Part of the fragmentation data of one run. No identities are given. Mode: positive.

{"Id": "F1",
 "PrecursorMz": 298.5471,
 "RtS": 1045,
 "productMz": [279.272,270.241,268.310,263.177,254.178,251.115,234.928,233.959,163.135,100.115],
 "h": [315,697,1000,144,404,555,273,996,51,394]}

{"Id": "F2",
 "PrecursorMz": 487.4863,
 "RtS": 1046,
 "productMz": [485.303,471.310,469.279,468.273,467.407,443.302,442.309,441.231,429.312,426.410,420.792,419.054,403.311,401.003,371.238,368.306,367.211,305.180,287.224,264.086,229.085,219.092],
 "h": [890,676,370,385,297,431,271,363,674,317,419,344,261,410,276,381,297,1000,269,405,255,409]}

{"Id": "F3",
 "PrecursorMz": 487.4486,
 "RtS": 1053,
 "productMz": [485.298,471.379,470.406,469.193,468.288,443.296,442.350,441.292,439.463,429.299,426.370,359.027,352.711,345.172,319.070,312.290,305.131,287.070,264.108,260.145,221.055,175.205],
 "h": [1000,397,183,191,310,336,250,237,221,709,184,219,353,202,236,228,511,337,444,203,203,226]}

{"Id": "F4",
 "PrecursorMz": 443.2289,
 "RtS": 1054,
 "productMz": [441.262,427.163,426.287,425.125,424.282,423.280,419.764,409.355,397.050,387.197,385.278,374.918,363.247,325.257,315.117,311.256,306.780,272.069,261.059,231.117,173.208,159.027],
 "h": [399,467,1000,418,426,466,377,411,317,326,961,710,359,449,383,558,718,389,767,344,325,399]}

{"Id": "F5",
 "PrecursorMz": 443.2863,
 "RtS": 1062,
 "productMz": [441.255,427.316,426.290,401.111,400.199,399.294,397.215,385.238,371.173,369.208,367.365,357.283,355.199,323.249,315.076,311.209,306.784,278.901,269.210,261.060,189.105,159.168],
 "h": [318,209,318,259,206,478,219,505,237,349,209,220,196,288,318,410,696,215,201,1000,218,327]}

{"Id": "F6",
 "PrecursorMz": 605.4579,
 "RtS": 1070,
 "productMz": [603.458,597.399,589.145,588.486,588.233,587.449,586.319,585.615,563.272,561.290,560.619,559.372,546.501,526.250,521.480,517.452,512.441,457.340,447.270,437.175,423.958,296.361],
 "h": [1000,142,149,116,332,316,139,152,164,148,127,119,206,156,130,160,138,124,187,167,121,241]}

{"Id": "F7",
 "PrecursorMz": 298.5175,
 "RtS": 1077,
 "productMz": [293.805,283.928,281.178,279.967,279.068,262.064,261.115,256.053,253.833,240.115,235.003,229.214,229.058,225.072,212.990,175.116,169.126,135.102,133.116,112.991,111.079,101.011],
 "h": [577,213,276,194,1000,637,306,333,324,501,840,274,567,243,279,782,353,378,157,151,343,229]}

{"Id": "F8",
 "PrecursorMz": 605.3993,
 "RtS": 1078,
 "productMz": [603.324,602.339,600.262,597.366,593.147,589.439,588.426,587.590,587.219,586.924,586.303,585.271,584.530,582.616,534.229,531.229,526.260,437.235,351.281,350.209,294.236,265.256],
 "h": [592,522,599,491,425,463,1000,676,578,445,459,699,429,458,653,392,396,444,435,600,468,476]}

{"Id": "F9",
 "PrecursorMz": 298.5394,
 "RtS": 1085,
 "productMz": [286.053,281.145,280.228,279.266,278.957,275.777,264.210,257.834,245.002,242.084,241.147,224.896,210.053,203.084,194.209,193.084,177.085,167.084,162.806,137.991,121.076,120.115],
 "h": [646,944,912,1000,259,476,398,357,407,497,440,371,356,338,388,296,226,331,199,211,289,599]}

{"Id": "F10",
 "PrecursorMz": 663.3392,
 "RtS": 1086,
 "productMz": [661.402,647.361,645.858,644.405,643.756,643.445,640.264,620.547,616.170,608.278,607.300,552.245,551.410,551.203,550.238,549.233,496.174,495.217,449.287,344.115,337.136,336.174],
 "h": [73,87,107,68,93,99,69,104,88,161,1000,429,198,683,132,750,199,407,221,68,95,504]}

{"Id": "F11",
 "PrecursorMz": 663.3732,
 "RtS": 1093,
 "productMz": [661.328,649.898,644.538,608.403,607.453,607.286,606.637,583.960,583.327,552.319,551.301,550.248,549.239,544.385,543.582,543.326,496.298,495.270,449.188,354.083,337.164,336.111],
 "h": [131,100,80,379,147,884,94,77,105,384,1000,151,581,81,95,339,216,534,249,123,245,449]}

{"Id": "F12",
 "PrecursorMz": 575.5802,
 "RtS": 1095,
 "productMz": [571.869,567.834,560.448,558.317,556.759,556.074,553.575,553.039,552.803,542.868,540.491,532.115,511.928,495.299,481.964,465.771,455.283,407.228,401.336,393.966,326.178,299.209],
 "h": [271,284,290,290,261,365,267,275,249,225,290,231,262,992,257,335,1000,274,242,286,262,278]}

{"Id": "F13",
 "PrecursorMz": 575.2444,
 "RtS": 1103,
 "productMz": [565.970,559.163,557.958,556.834,556.420,555.896,551.531,549.613,537.480,536.168,534.067,533.574,533.361,527.765,513.692,511.938,495.240,494.341,456.322,455.305,323.273,265.053],
 "h": [49,68,53,61,51,62,63,63,50,46,43,66,40,42,150,48,116,52,169,1000,39,61]}

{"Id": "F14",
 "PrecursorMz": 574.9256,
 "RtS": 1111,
 "productMz": [559.330,555.599,552.622,538.847,538.177,535.931,535.474,535.113,533.515,529.571,529.162,528.765,527.708,516.230,514.684,513.685,496.197,495.285,471.328,458.209,456.256,455.337],
 "h": [58,59,66,67,77,52,53,87,62,61,50,74,337,66,171,313,108,242,83,55,216,1000]}

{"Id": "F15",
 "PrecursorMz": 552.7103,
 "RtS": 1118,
 "productMz": [523.575,523.167,522.788,522.291,511.198,497.103,496.509,494.481,493.769,493.178,492.863,492.428,492.038,491.850,491.446,491.090,490.847,473.128,455.177,362.903,361.857,359.864],
 "h": [128,169,95,98,101,95,120,95,188,223,127,145,86,134,152,171,212,135,105,109,1000,117]}

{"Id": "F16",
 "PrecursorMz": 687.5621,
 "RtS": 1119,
 "productMz": [680.061,675.772,669.192,669.005,668.498,654.647,648.231,644.388,641.245,640.308,639.655,622.805,617.728,616.242,613.448,609.785,609.331,597.416,595.901,593.882,583.899,563.772],
 "h": [475,456,561,593,644,477,745,585,869,457,463,524,576,612,586,496,455,448,1000,927,461,881]}

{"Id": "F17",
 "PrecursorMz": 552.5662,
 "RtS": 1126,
 "productMz": [550.662,534.191,523.913,523.604,523.070,522.825,496.166,494.955,494.478,492.954,492.654,492.375,492.208,491.939,491.676,491.173,490.656,490.297,489.593,362.854,361.855,359.845],
 "h": [91,110,112,221,138,101,87,122,95,124,125,87,95,155,93,225,119,122,107,176,1000,267]}

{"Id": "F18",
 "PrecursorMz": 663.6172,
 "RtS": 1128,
 "productMz": [653.272,648.389,647.363,626.223,617.512,608.328,607.290,564.703,553.273,552.436,552.247,551.249,550.220,549.489,549.211,544.200,543.345,496.166,495.294,449.216,337.079,336.093],
 "h": [76,101,180,55,146,194,1000,62,57,59,312,449,84,69,351,92,588,149,178,87,85,237]}

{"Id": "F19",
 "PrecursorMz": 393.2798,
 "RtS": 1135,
 "productMz": [381.956,377.162,376.773,376.287,375.152,368.759,352.040,335.226,334.037,333.165,297.202,269.095,268.867,268.165,267.130,259.807,253.102,251.250,199.140,166.990,148.958,132.962],
 "h": [219,225,175,326,268,114,147,357,304,159,175,329,161,1000,222,183,289,224,155,130,222,169]}

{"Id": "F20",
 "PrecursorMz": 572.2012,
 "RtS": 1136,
 "productMz": [558.022,552.695,551.666,537.336,535.750,535.292,534.863,533.311,533.055,532.568,532.176,531.715,531.302,530.581,527.716,526.664,525.734,514.327,513.681,512.720,511.717,480.550],
 "h": [98,134,114,99,246,126,100,174,122,97,325,235,221,128,139,201,115,128,1000,619,200,106]}

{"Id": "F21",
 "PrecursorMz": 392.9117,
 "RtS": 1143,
 "productMz": [376.023,373.240,370.428,335.266,331.241,311.147,305.147,297.187,279.054,270.140,269.115,268.112,260.026,224.147,223.053,213.070,199.065,173.044,162.991,159.178,149.012,113.053],
 "h": [181,178,261,172,130,151,134,181,243,139,480,1000,132,137,197,163,250,159,175,218,533,287]}

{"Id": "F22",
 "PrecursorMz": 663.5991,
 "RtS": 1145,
 "productMz": [647.408,646.397,645.577,643.996,636.462,635.836,631.209,621.023,620.682,608.436,607.615,607.317,588.147,553.289,552.274,551.248,550.241,549.116,496.238,495.251,337.161,336.161],
 "h": [100,45,48,48,47,80,50,61,47,239,119,1000,87,158,136,612,61,64,50,324,68,71]}

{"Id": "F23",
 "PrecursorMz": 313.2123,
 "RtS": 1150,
 "productMz": [298.959,293.203,292.834,278.147,277.178,275.872,274.959,267.131,257.182,256.990,241.209,227.178,219.166,218.997,209.021,200.115,198.085,136.053,125.085,123.014,109.053,100.025],
 "h": [201,433,551,228,1000,717,338,781,343,194,203,205,331,258,356,247,240,247,406,1000,331,224]}

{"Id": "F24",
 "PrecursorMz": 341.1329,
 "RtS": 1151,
 "productMz": [323.127,321.022,297.678,285.208,267.038,266.239,265.179,254.928,247.253,227.084,215.183,214.084,213.197,157.053,149.140,147.116,140.023,137.144,135.022,123.084,109.150,108.959],
 "h": [334,797,278,973,264,700,778,340,360,350,318,374,301,416,308,271,246,252,319,1000,342,291]}

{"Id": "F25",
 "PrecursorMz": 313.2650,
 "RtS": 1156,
 "productMz": [310.963,300.086,297.803,295.084,293.207,285.741,285.115,283.853,270.277,269.119,257.142,254.959,239.019,237.959,226.053,219.209,173.147,155.048,124.053,110.992,109.120,108.896],
 "h": [403,200,168,239,760,247,193,350,148,251,1000,547,474,149,322,309,154,387,177,460,278,149]}

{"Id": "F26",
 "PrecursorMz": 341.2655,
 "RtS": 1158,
 "productMz": [333.350,322.298,311.772,305.161,294.084,286.303,284.209,281.210,266.240,265.169,250.022,246.116,229.147,217.209,214.991,207.084,200.991,166.053,153.085,149.012,121.147,111.132],
 "h": [303,416,471,260,357,326,283,333,506,1000,315,508,310,437,564,522,327,273,434,595,627,446]}

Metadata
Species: Fungi
Mass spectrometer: amaZon X
Preparation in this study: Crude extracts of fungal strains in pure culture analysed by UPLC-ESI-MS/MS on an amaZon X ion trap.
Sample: setting: root endosphere isolate; method: UPLC-ESI-MS/MS, amaZon X; material: crude extract of pure fungal culture
Project: Metabolomics-based chemotaxonomy of root endophytic fungi - UPLC-ESI-MS/MS dataset
